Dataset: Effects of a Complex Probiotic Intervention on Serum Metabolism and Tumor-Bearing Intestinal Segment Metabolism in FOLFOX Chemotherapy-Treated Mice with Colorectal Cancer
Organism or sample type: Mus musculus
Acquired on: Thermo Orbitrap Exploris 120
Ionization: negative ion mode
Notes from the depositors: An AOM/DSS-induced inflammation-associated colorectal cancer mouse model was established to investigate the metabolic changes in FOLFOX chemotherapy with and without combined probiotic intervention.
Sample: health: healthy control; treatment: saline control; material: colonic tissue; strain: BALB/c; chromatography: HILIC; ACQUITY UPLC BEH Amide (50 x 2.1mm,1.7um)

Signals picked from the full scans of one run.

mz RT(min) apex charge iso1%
112.015 1.04 1.5e5 - -
84.009 1.04 1.2e5 - -
225.076 1.04 1.1e5 - -
207.952 1.05 3.6e5 - -
209.045 1.05 1.7e5 - -
194.056 1.05 1.1e5 - -
209.066 1.06 7.0e5 - -
116.972 1.06 5.4e5 - -
449.242 1.06 3.6e5 - -
465.216 1.06 2.9e5 - -
240.044 1.06 2.1e5 - -
132.946 1.06 2.0e5 - -
118.969 1.06 1.8e5 - -
168.033 1.06 1.5e5 - -
193.025 1.06 1.4e5 - -
441.201 1.06 1.3e5 - -
523.174 1.06 1.3e5 - -
297.152 1.06 1.3e5 - -
375.183 1.06 1.1e5 - -
136.891 1.07 1.5e6 - -
340.079 1.07 1.4e6 1 12
209.948 1.07 1.3e6 1 12
135.920 1.07 8.2e5 - -
238.048 1.07 6.7e5 - -
121.943 1.07 6.4e5 - -
135.894 1.07 5.3e5 - -
501.193 1.07 3.9e5 - -
303.137 1.07 3.3e5 - -
137.917 1.07 3.0e5 - -
224.067 1.07 2.4e5 - -
226.984 1.07 2.4e5 - -
186.983 1.07 2.0e5 - -
171.888 1.07 2.0e5 - -
387.191 1.07 1.7e5 - -
296.053 1.07 1.7e5 - -
195.944 1.07 1.6e5 - -
248.034 1.07 1.5e5 - -
192.958 1.07 1.2e5 - -
228.977 1.07 1.2e5 - -
206.020 1.07 1.2e5 - -
180.934 1.07 1.2e5 - -
242.014 1.07 1.2e5 - -
525.172 1.07 1.0e5 - -
454.279 1.08 1.1e6 - -
365.208 1.08 1.0e6 1 19
182.929 1.08 4.5e5 - -
134.047 1.08 4.3e5 - -
409.090 1.08 3.7e5 - -
227.007 1.08 3.5e5 - -
208.028 1.08 3.0e5 - -
503.190 1.08 2.9e5 - -
180.016 1.08 2.7e5 - -
132.900 1.08 2.2e5 - -
150.886 1.08 2.1e5 - -
168.857 1.08 2.0e5 - -
846.562 1.08 1.9e5 - -
276.028 1.08 1.9e5 - -
166.860 1.08 1.8e5 - -
485.219 1.08 1.8e5 - -
152.883 1.08 1.8e5 - -
130.957 1.08 1.4e5 - -
162.842 1.08 1.3e5 - -
245.006 1.08 1.2e5 - -
170.023 1.08 1.2e5 - -
126.987 1.08 1.1e5 - -
794.544 1.09 6.8e5 1 52
816.529 1.09 6.7e5 1 50
792.528 1.09 4.5e5 1 52
844.559 1.09 4.2e5 - -
112.895 1.09 3.4e5 - -
820.560 1.09 3.1e5 - -
425.245 1.09 2.2e5 - -
144.869 1.09 1.8e5 - -
766.511 1.09 1.7e5 - -
464.313 1.09 1.6e5 - -
327.217 1.09 1.4e5 - -
840.528 1.09 1.3e5 - -
367.044 1.10 7.8e5 - -
842.544 1.10 1.7e5 - -
389.244 1.10 1.3e5 - -
116.003 1.10 1.1e5 - -
369.060 1.12 2.7e5 - -
209.988 1.13 1.2e6 - -
200.056 1.13 6.9e5 - -
281.014 1.13 3.0e5 - -
146.866 1.13 1.9e5 - -
464.984 1.13 1.8e5 - -
281.008 1.13 1.4e5 - -
989.354 1.13 1.2e5 - -
70.946 1.14 7.6e5 - -
195.975 1.14 6.6e5 - -
193.978 1.14 5.8e5 - -
1050.015 1.14 4.8e5 1 87
943.010 1.14 3.7e5 - -
197.972 1.14 3.5e5 - -
692.667 1.14 2.9e5 - -
97.965 1.14 2.8e5 - -
144.969 1.14 2.6e5 - -
110.024 1.14 2.6e5 - -
1055.008 1.14 2.4e5 1 83
356.981 1.14 2.3e5 - -
328.482 1.14 2.3e5 - -
515.990 1.14 2.2e5 - -
354.984 1.14 2.2e5 - -
783.669 1.14 2.2e5 3 71
355.983 1.14 2.2e5 - -
497.657 1.14 2.1e5 - -
623.994 1.14 2.0e5 - -
1048.018 1.14 1.8e5 - -
658.663 1.14 1.7e5 - -
152.035 1.14 1.6e5 - -
676.998 1.14 1.6e5 - -
517.988 1.14 1.6e5 - -
786.997 1.14 1.5e5 - -
327.484 1.14 1.5e5 - -
919.503 1.14 1.5e5 - -
303.978 1.14 1.5e5 - -
657.998 1.14 1.3e5 - -
678.994 1.14 1.3e5 - -
1010.264 1.14 1.3e5 - -
622.996 1.14 1.3e5 - -
461.989 1.14 1.2e5 - -
1024.514 1.14 1.2e5 - -
496.992 1.14 1.2e5 - -
698.659 1.14 1.0e5 - -
838.003 1.15 9.7e5 1 52
140.975 1.15 7.8e5 - -
1052.012 1.15 5.9e5 1 66
72.943 1.15 5.5e5 - -
836.672 1.15 4.8e5 3 104
693.999 1.15 4.7e5 - -
946.006 1.15 4.7e5 - -
838.669 1.15 4.6e5 3 108
980.010 1.15 4.4e5 1 37
87.972 1.15 4.3e5 - -
1050.681 1.15 4.0e5 3 105
980.676 1.15 3.8e5 - -
979.345 1.15 3.6e5 - -
693.333 1.15 3.5e5 - -
1052.679 1.15 3.4e5 3 116
872.672 1.15 3.3e5 - -
783.003 1.15 3.3e5 1 48
873.338 1.15 3.1e5 - -
696.662 1.15 3.1e5 - -
874.003 1.15 2.5e5 - -
872.007 1.15 2.5e5 - -
1033.682 1.15 2.4e5 - -
1015.345 1.15 2.4e5 - -
1014.014 1.15 2.2e5 1 53
840.666 1.15 2.2e5 3 89
329.482 1.15 2.1e5 - -
927.674 1.15 2.0e5 - -
803.333 1.15 2.0e5 - -
802.001 1.15 2.0e5 - -
1048.684 1.15 2.0e5 3 103
499.654 1.15 1.9e5 - -
498.323 1.15 1.9e5 - -
677.662 1.15 1.9e5 - -
801.336 1.15 1.9e5 - -
875.335 1.15 1.9e5 - -
1034.344 1.15 1.8e5 - -
983.338 1.15 1.8e5 - -
834.675 1.15 1.8e5 3 161
409.984 1.15 1.8e5 - -
552.658 1.15 1.7e5 - -
641.662 1.15 1.7e5 - -
330.479 1.15 1.6e5 - -
331.478 1.15 1.6e5 - -
943.345 1.15 1.6e5 - -
870.676 1.15 1.5e5 - -
640.995 1.15 1.5e5 - -
942.679 1.15 1.4e5 - -
1018.675 1.15 1.3e5 - -
678.328 1.15 1.3e5 - -
460.990 1.15 1.3e5 - -
838.333 1.15 1.2e5 - -
605.659 1.15 1.2e5 - -
997.013 1.15 1.2e5 - -
819.004 1.15 1.2e5 - -
642.993 1.15 1.2e5 - -
490.487 1.15 1.1e5 - -
1055.342 1.15 1.1e5 - -
142.972 1.16 8.5e5 - -
836.006 1.16 7.6e5 1 66
695.330 1.16 5.1e5 1 29
695.996 1.16 4.4e5 - -
694.664 1.16 4.2e5 - -
981.342 1.16 3.3e5 - -
944.508 1.16 3.3e5 - -
89.969 1.16 3.1e5 - -
1016.011 1.16 3.0e5 - -
982.673 1.16 2.8e5 - -
874.671 1.16 2.5e5 - -
978.678 1.16 2.5e5 - -
462.987 1.16 2.5e5 1 48
978.013 1.16 2.5e5 - -
927.008 1.16 2.5e5 - -
942.012 1.16 2.3e5 - -
1105.014 1.16 2.2e5 - -
498.988 1.16 2.1e5 - -
